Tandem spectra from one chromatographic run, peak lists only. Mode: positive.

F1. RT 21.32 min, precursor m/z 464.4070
top [above 60% of base peak]: [464.406]
mid [5-25%]: [309.276 / 352.282]
low [below 5%]: [138.128 / 156.138 / 197.151 / 335.292]

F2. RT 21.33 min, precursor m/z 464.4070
top [above 60% of base peak]: [197.249 / 447.453]
high [25-60%]: [301.246 / 310.253 / 346.415 / 351.660 / 353.367 / 401.471 / 407.493 / 419.512]
mid [5-25%]: [123.094 / 138.178 / 198.203 / 225.217 / 292.364 / 420.474 / 431.403 / 433.905 / 448.290]

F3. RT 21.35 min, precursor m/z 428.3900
top [above 60% of base peak]: [383.470]
high [25-60%]: [410.480]
mid [5-25%]: [285.170 / 318.946 / 370.418 / 371.730 / 372.460 / 384.408 / 393.412 / 411.408]
low [below 5%]: [269.284 / 330.395 / 392.466 / 396.393 / 400.415]

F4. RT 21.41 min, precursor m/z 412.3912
top [above 60% of base peak]: [395.441]
high [25-60%]: [367.425]
mid [5-25%]: [185.071 / 269.261 / 290.350 / 314.390 / 349.427 / 352.419 / 366.444 / 377.466 / 382.441 / 393.472]
low [below 5%]: [163.143 / 296.334 / 353.418 / 355.382 / 396.217]

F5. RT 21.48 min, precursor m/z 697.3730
top [above 60% of base peak]: [639.517]
high [25-60%]: [255.315 / 679.655 / 680.608]
mid [5-25%]: [256.284 / 585.740 / 599.752 / 610.618 / 637.664 / 638.660 / 678.724]
low [below 5%]: [584.627 / 611.608 / 640.504 / 641.569 / 662.757 / 688.062]

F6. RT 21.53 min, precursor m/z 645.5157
top [above 60% of base peak]: [533.557 / 601.720]
mid [5-25%]: [396.429 / 433.519 / 446.527 / 489.573 / 490.574 / 508.566 / 545.717 / 589.715 / 615.699 / 627.637]
low [below 5%]: [407.425 / 462.543 / 519.573 / 532.566 / 559.723 / 587.674 / 600.752 / 614.678 / 628.625]

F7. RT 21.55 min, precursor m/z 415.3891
top [above 60% of base peak]: [359.317 / 397.481]
mid [5-25%]: [289.352 / 360.152 / 373.342 / 398.471]
low [below 5%]: [156.166 / 337.334 / 351.338 / 387.467]

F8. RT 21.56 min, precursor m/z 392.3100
top [above 60% of base peak]: [374.409]
high [25-60%]: [250.221 / 262.244]
mid [5-25%]: [220.232 / 221.230 / 222.225 / 276.255 / 347.397 / 375.435]
low [below 5%]: [192.238 / 238.244 / 290.282 / 308.271 / 373.421]

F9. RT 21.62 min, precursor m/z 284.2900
top [above 60% of base peak]: [151.063]
high [25-60%]: [152.056 / 153.134 / 164.177 / 177.133 / 192.226 / 243.113 / 268.203]

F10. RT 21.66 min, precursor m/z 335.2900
top [above 60% of base peak]: [123.147 / 151.132 / 279.342 / 318.390]
high [25-60%]: [95.133 / 109.107 / 137.166 / 149.111 / 165.126 / 175.209 / 179.196 / 189.235 / 195.231 / 209.251 / 223.254 / 233.296 / 237.296 / 265.312 / 275.299 / 277.338 / 289.325 / 301.349]

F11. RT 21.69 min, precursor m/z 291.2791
top [above 60% of base peak]: [273.344]
mid [5-25%]: [94.980 / 109.089 / 123.155 / 151.154 / 163.209 / 179.142 / 191.229 / 207.208 / 233.293 / 263.251 / 274.308]
low [below 5%]: [121.143 / 125.163 / 135.171 / 189.205 / 231.255 / 255.261]

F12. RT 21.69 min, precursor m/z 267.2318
top [above 60% of base peak]: [95.086 / 109.101 / 123.117 / 137.132]
high [25-60%]: [97.101 / 151.148 / 165.164 / 179.143 / 210.185 / 249.221]
mid [5-25%]: [99.080 / 111.117 / 113.060 / 121.101 / 123.080 / 137.096 / 151.112 / 155.106 / 165.127 / 183.137 / 193.158 / 221.226]

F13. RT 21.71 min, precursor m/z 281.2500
top [above 60% of base peak]: [263.324]
mid [5-25%]: [109.067 / 111.097 / 123.111 / 137.105 / 151.158 / 155.134 / 165.201 / 169.185 / 181.201 / 193.235 / 197.201 / 223.231 / 225.258]
low [below 5%]: [95.114 / 139.140 / 167.218 / 189.220 / 205.194 / 221.242 / 239.292 / 264.326]

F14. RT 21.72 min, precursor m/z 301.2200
top [above 60% of base peak]: [301.216]
high [25-60%]: [217.122]
low [below 5%]: [95.086 / 121.101 / 123.081 / 135.080 / 137.132 / 149.060 / 153.127 / 161.132 / 175.111 / 179.143 / 188.083 / 189.091 / 189.127 / 201.127 / 203.106 / 216.114 / 227.143 / 231.138 / 245.153 / 283.206]

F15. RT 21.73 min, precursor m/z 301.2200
top [above 60% of base peak]: [217.167]
high [25-60%]: [283.265]
mid [5-25%]: [135.117 / 140.120 / 149.123 / 153.154 / 161.188 / 175.204 / 177.199 / 189.165 / 201.206 / 203.158 / 217.775 / 227.246 / 231.241 / 245.221 / 264.026]
low [below 5%]: [133.158 / 163.095 / 216.183]

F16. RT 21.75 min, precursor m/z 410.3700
top [above 60% of base peak]: [392.436]
high [25-60%]: [352.428 / 391.437]
mid [5-25%]: [336.396 / 347.391 / 350.432 / 354.345 / 364.427 / 365.370 / 393.407 / 395.448]
low [below 5%]: [252.307 / 288.327 / 312.311 / 322.400 / 334.405 / 349.350 / 363.410 / 366.411 / 378.380 / 380.470]

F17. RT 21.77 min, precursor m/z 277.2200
top [above 60% of base peak]: [259.290]
high [25-60%]: [151.162 / 189.193 / 203.190 / 205.255]
mid [5-25%]: [123.160 / 135.132 / 137.115 / 149.165 / 163.181 / 165.133 / 175.148 / 177.186 / 179.182 / 191.214 / 193.200 / 207.223 / 219.264 / 221.228 / 260.109]
low [below 5%]: [109.120 / 155.152]

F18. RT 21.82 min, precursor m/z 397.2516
top [above 60% of base peak]: [379.377]
high [25-60%]: [365.356]
mid [5-25%]: [275.260 / 287.211 / 337.410 / 341.327 / 351.314 / 361.400 / 380.415]
low [below 5%]: [203.204 / 231.052 / 339.394 / 355.422]

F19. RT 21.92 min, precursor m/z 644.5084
top [above 60% of base peak]: [532.583 / 600.754]
high [25-60%]: [490.576]
mid [5-25%]: [395.402 / 406.462 / 432.495 / 458.656 / 488.581 / 507.574 / 531.587 / 544.678 / 558.673 / 571.656 / 572.773 / 585.693 / 614.733 / 626.733 / 629.632]
low [below 5%]: [461.523 / 489.735 / 491.575 / 528.757]

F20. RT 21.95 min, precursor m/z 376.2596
top [above 60% of base peak]: [358.438]
high [25-60%]: [293.320 / 320.293 / 359.440]
mid [5-25%]: [204.226 / 302.367 / 319.255 / 334.703 / 335.410]
low [below 5%]: [317.338]

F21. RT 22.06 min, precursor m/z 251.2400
top [above 60% of base peak]: [167.188]
high [25-60%]: [137.178 / 149.186 / 154.199 / 234.183]
mid [5-25%]: [95.113 / 113.113 / 124.126 / 125.125 / 135.162 / 151.157 / 175.225 / 177.226 / 181.218 / 191.190]
low [below 5%]: [127.164 / 138.024 / 168.061 / 176.145 / 205.259]

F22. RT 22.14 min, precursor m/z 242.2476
top [above 60% of base peak]: [225.183]
high [25-60%]: [141.148]
mid [5-25%]: [102.101 / 130.087 / 142.057 / 144.134 / 164.147 / 186.235 / 186.835 / 189.212 / 201.004 / 209.017 / 227.204]
low [below 5%]: [125.111]

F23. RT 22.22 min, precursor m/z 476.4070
top [above 60% of base peak]: [365.431]
mid [5-25%]: [366.158]

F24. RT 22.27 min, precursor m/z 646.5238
top [above 60% of base peak]: [492.589 / 535.628]
high [25-60%]: [534.622]
mid [5-25%]: [379.439 / 380.437 / 493.573 / 519.622 / 543.641 / 544.676 / 629.629 / 630.680]
low [below 5%]: [518.626 / 557.700]

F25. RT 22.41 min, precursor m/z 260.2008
top [above 60% of base peak]: [242.253]
high [25-60%]: [135.116 / 149.156 / 175.190 / 186.188 / 189.228 / 217.255]
mid [5-25%]: [113.061 / 147.182 / 161.208 / 162.052 / 163.196 / 169.210 / 183.934 / 190.138 / 190.993 / 202.218 / 219.222 / 225.002 / 229.159 / 232.224 / 241.254]

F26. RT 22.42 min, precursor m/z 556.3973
top [above 60% of base peak]: [104.107]
high [25-60%]: [556.399]
mid [5-25%]: [184.073]

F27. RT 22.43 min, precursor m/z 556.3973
top [above 60% of base peak]: [538.537 / 539.548]
high [25-60%]: [444.462 / 493.554 / 497.548 / 511.514 / 513.470 / 537.581]
mid [5-25%]: [371.345 / 443.531 / 467.527 / 475.530 / 479.547 / 481.584 / 492.850 / 495.438 / 496.415 / 499.706 / 500.562 / 510.656 / 521.573 / 524.503]

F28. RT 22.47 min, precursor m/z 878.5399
top [above 60% of base peak]: [861.858]
high [25-60%]: [860.792]
mid [5-25%]: [582.624 / 693.958 / 695.759 / 720.846 / 738.927 / 739.872 / 765.817 / 766.793 / 791.713 / 793.642 / 815.707 / 817.646 / 818.608 / 819.647 / 820.648 / 842.746 / 843.822 / 846.724 / 848.954 / 860.032]

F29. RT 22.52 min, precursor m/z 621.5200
top [above 60% of base peak]: [621.525]
mid [5-25%]: [508.397 / 509.399 / 565.210]
low [below 5%]: [396.271 / 397.274 / 466.392]

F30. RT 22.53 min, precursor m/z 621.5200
top [above 60% of base peak]: [508.578 / 509.536]
high [25-60%]: [396.405]
mid [5-25%]: [397.394 / 565.376 / 613.025]

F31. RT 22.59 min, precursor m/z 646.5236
top [above 60% of base peak]: [556.469 / 646.519]
mid [5-25%]: [154.122 / 422.347 / 476.406 / 491.392 / 533.387 / 534.394 / 543.460 / 629.521]
low [below 5%]: [379.268 / 444.344]

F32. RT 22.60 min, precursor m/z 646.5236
top [above 60% of base peak]: [629.619]
high [25-60%]: [556.638]
mid [5-25%]: [476.542 / 491.554 / 533.538 / 534.564 / 630.305]
low [below 5%]: [490.525 / 532.552]

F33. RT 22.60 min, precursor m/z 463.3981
top [above 60% of base peak]: [463.400]
high [25-60%]: [351.274]
mid [5-25%]: [197.151 / 309.276]
low [below 5%]: [140.107 / 391.354]

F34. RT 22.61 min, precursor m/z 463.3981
top [above 60% of base peak]: [352.171]
high [25-60%]: [197.221 / 407.452 / 419.468 / 446.448]
mid [5-25%]: [140.025 / 239.301 / 337.414 / 401.443 / 404.655 / 406.458 / 420.477 / 427.497 / 433.311]
low [below 5%]: [195.099 / 221.283 / 237.235 / 255.180 / 341.424 / 428.503 / 447.659]

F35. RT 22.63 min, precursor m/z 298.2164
top [above 60% of base peak]: [98.099]
high [25-60%]: [155.025 / 234.949 / 256.323]
mid [5-25%]: [168.036 / 169.130 / 177.071 / 181.015 / 216.746]

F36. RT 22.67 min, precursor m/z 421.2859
top [above 60% of base peak]: [258.185 / 421.286]
high [25-60%]: [220.169 / 266.284 / 267.288]
mid [5-25%]: [164.107 / 200.107 / 202.122 / 404.258]
low [below 5%]: [155.010 / 201.115 / 376.260]

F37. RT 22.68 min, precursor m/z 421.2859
top [above 60% of base peak]: [258.267]
high [25-60%]: [220.253]
mid [5-25%]: [155.072 / 164.173 / 200.214 / 202.183 / 365.287 / 376.403 / 403.472 / 404.396]
low [below 5%]: [201.190 / 259.030]

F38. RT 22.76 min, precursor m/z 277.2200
top [above 60% of base peak]: [175.182 / 203.231]
high [25-60%]: [149.186 / 151.122 / 165.133]
mid [5-25%]: [137.179 / 161.174 / 163.147 / 221.245]
low [below 5%]: [175.960 / 204.002 / 217.250 / 219.188 / 249.221]

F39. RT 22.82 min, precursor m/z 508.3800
top [above 60% of base peak]: [396.430]
high [25-60%]: [406.447 / 490.574 / 491.514]
mid [5-25%]: [241.276 / 395.479 / 421.473 / 449.504 / 452.512 / 475.766]
low [below 5%]: [184.134 / 397.346 / 435.534 / 450.694 / 451.762 / 472.651]

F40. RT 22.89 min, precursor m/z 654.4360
top [above 60% of base peak]: [341.310]
high [25-60%]: [285.218 / 553.477 / 609.557]
mid [5-25%]: [309.375 / 541.682 / 542.591 / 552.811 / 591.668 / 593.609 / 594.648 / 596.648 / 608.902 / 635.724 / 636.634 / 637.609]
low [below 5%]: [342.148 / 479.517 / 573.581 / 595.805 / 598.357]

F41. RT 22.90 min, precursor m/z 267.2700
top [above 60% of base peak]: [165.192 / 183.211]
high [25-60%]: [111.145 / 137.170 / 179.171]
mid [5-25%]: [81.117 / 120.994 / 139.121 / 149.175 / 166.063 / 167.199 / 168.190 / 169.160 / 183.896 / 207.258 / 211.268 / 251.155]

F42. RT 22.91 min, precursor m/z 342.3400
top [above 60% of base peak]: [325.390]
high [25-60%]: [135.154]
mid [5-25%]: [122.977 / 136.128 / 151.195 / 240.258 / 286.306 / 306.370]
low [below 5%]: [95.114 / 97.124 / 137.158 / 153.071 / 177.100 / 287.236]

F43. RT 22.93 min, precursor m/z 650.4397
top [above 60% of base peak]: [184.150]
mid [5-25%]: [149.116 / 537.642 / 538.587 / 632.682 / 633.670]
low [below 5%]: [426.502]

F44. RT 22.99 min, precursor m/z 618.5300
top [above 60% of base peak]: [618.530]
high [25-60%]: [506.405]
mid [5-25%]: [394.280]
low [below 5%]: [309.279 / 464.407]

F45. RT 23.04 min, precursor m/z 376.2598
top [above 60% of base peak]: [358.404]
high [25-60%]: [293.328 / 357.421]
mid [5-25%]: [219.179 / 292.352 / 305.336 / 359.435]
low [below 5%]: [152.004 / 209.210 / 217.247 / 247.273 / 334.351]

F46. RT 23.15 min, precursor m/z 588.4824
top [above 60% of base peak]: [476.508]
high [25-60%]: [475.537]
mid [5-25%]: [322.340 / 459.485 / 571.630]
low [below 5%]: [434.501 / 570.606]

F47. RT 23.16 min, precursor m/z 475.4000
top [above 60% of base peak]: [475.399]
high [25-60%]: [363.274]
mid [5-25%]: [209.150 / 289.062 / 321.276 / 345.125 / 363.136 / 401.187 / 460.375]
low [below 5%]: [140.107 / 291.229 / 292.203 / 307.073 / 403.354 / 419.197]

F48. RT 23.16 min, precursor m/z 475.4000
top [above 60% of base peak]: [419.382]
high [25-60%]: [363.429]
mid [5-25%]: [420.135 / 457.536]
low [below 5%]: [417.459]

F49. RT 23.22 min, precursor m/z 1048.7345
top [above 60% of base peak]: [1031.939]
high [25-60%]: [309.339]
mid [5-25%]: [353.359 / 441.426]
low [below 5%]: [335.386 / 485.413 / 723.664]

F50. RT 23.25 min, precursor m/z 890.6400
top [above 60% of base peak]: [873.898]
mid [5-25%]: [873.250]
low [below 5%]: [829.781]

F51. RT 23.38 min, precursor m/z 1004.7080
top [above 60% of base peak]: [987.873]
high [25-60%]: [309.358]
mid [5-25%]: [353.378 / 441.409]
low [below 5%]: [335.378 / 679.601 / 988.606]

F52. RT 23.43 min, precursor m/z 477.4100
top [above 60% of base peak]: [365.402]
mid [5-25%]: [290.357 / 366.183 / 459.709 / 460.807]
low [below 5%]: [235.296 / 289.355]

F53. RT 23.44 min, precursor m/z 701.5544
top [above 60% of base peak]: [589.695 / 641.726 / 643.704 / 683.635]
high [25-60%]: [588.744 / 656.650 / 665.760 / 684.729]
mid [5-25%]: [373.261 / 475.766 / 477.550 / 562.629 / 603.777 / 607.639 / 615.759 / 638.724 / 640.826 / 642.717 / 644.838 / 645.741 / 655.685 / 669.844]

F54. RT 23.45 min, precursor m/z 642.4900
top [above 60% of base peak]: [489.561 / 557.655 / 569.622]
high [25-60%]: [530.563 / 556.649 / 612.719 / 624.734]
mid [5-25%]: [445.509 / 457.547 / 488.578 / 490.564 / 526.640 / 555.665 / 570.634 / 586.642 / 596.698 / 627.706]
low [below 5%]: [459.563 / 475.577 / 487.501 / 529.607 / 611.937]

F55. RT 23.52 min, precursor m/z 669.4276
top [above 60% of base peak]: [517.923 / 613.500 / 651.722]
high [25-60%]: [171.153 / 476.747 / 518.615 / 557.602 / 609.586 / 610.693 / 611.635 / 618.749 / 639.499 / 652.608]
mid [5-25%]: [477.559 / 556.674 / 571.647 / 577.533 / 593.581 / 595.445 / 624.673 / 650.704 / 653.807]

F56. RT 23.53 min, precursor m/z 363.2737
top [above 60% of base peak]: [209.236]
high [25-60%]: [307.331 / 348.380]
mid [5-25%]: [123.123 / 149.133 / 151.153 / 193.184 / 195.232 / 205.236 / 210.077 / 247.167 / 249.293 / 289.345 / 303.356 / 317.305 / 346.367]
low [below 5%]: [138.156 / 163.091 / 177.190 / 219.223 / 293.314 / 319.383]

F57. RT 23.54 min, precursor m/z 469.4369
top [above 60% of base peak]: [451.493]
high [25-60%]: [452.518]
mid [5-25%]: [395.374 / 409.425 / 411.489 / 413.347 / 423.506 / 433.470 / 450.532]
low [below 5%]: [255.317 / 297.348 / 341.379 / 343.337 / 353.363 / 385.383 / 405.381 / 406.501 / 412.495 / 427.449 / 432.858 / 461.229]

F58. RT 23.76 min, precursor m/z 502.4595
top [above 60% of base peak]: [391.174]
high [25-60%]: [251.304 / 457.425]
mid [5-25%]: [329.131 / 364.402 / 441.415 / 445.732 / 459.400 / 483.701 / 485.525]

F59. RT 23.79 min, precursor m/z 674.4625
top [above 60% of base peak]: [601.415 / 657.347]
high [25-60%]: [545.405 / 616.647 / 639.602]
mid [5-25%]: [561.702 / 562.678 / 583.548 / 602.213 / 614.686 / 615.624 / 617.937 / 629.764 / 655.994 / 665.616]
low [below 5%]: [364.352 / 576.548 / 600.161 / 613.776 / 642.652 / 658.352]

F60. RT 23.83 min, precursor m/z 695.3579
top [above 60% of base peak]: [677.701]
high [25-60%]: [595.667 / 621.439 / 634.614 / 635.719 / 639.699 / 649.745 / 663.671 / 678.798]
mid [5-25%]: [446.012 / 509.677 / 520.555 / 571.724 / 582.566 / 583.455 / 597.757 / 602.359 / 611.717 / 631.841 / 636.796 / 638.921 / 659.812]

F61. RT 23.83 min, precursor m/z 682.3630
top [above 60% of base peak]: [581.241]
high [25-60%]: [637.303]
mid [5-25%]: [525.180]
low [below 5%]: [393.086]

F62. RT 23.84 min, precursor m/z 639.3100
top [above 60% of base peak]: [583.248]
high [25-60%]: [527.186]
mid [5-25%]: [393.086 / 394.089 / 395.091 / 526.183 / 582.245 / 639.311]

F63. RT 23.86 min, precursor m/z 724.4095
top [above 60% of base peak]: [706.758]
high [25-60%]: [625.806 / 637.623 / 665.733 / 707.815]
mid [5-25%]: [607.788 / 611.758 / 612.912 / 626.871 / 647.796 / 661.674 / 663.749 / 664.566 / 666.780 / 675.000 / 677.704 / 681.760 / 687.893 / 689.648 / 705.706 / 712.827 / 715.368]

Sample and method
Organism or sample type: Homo sapiens
Mass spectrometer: LTQ Orbitrap Velos
Study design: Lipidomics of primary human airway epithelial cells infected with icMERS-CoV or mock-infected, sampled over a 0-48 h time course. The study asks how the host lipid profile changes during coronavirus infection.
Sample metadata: treatment: mock infection; method: lipidomics LC-MS/MS positive mode, HSS T3 column, LTQ Orbitrap Velos; material: primary human airway epithelial cells; time: 12 h
Title: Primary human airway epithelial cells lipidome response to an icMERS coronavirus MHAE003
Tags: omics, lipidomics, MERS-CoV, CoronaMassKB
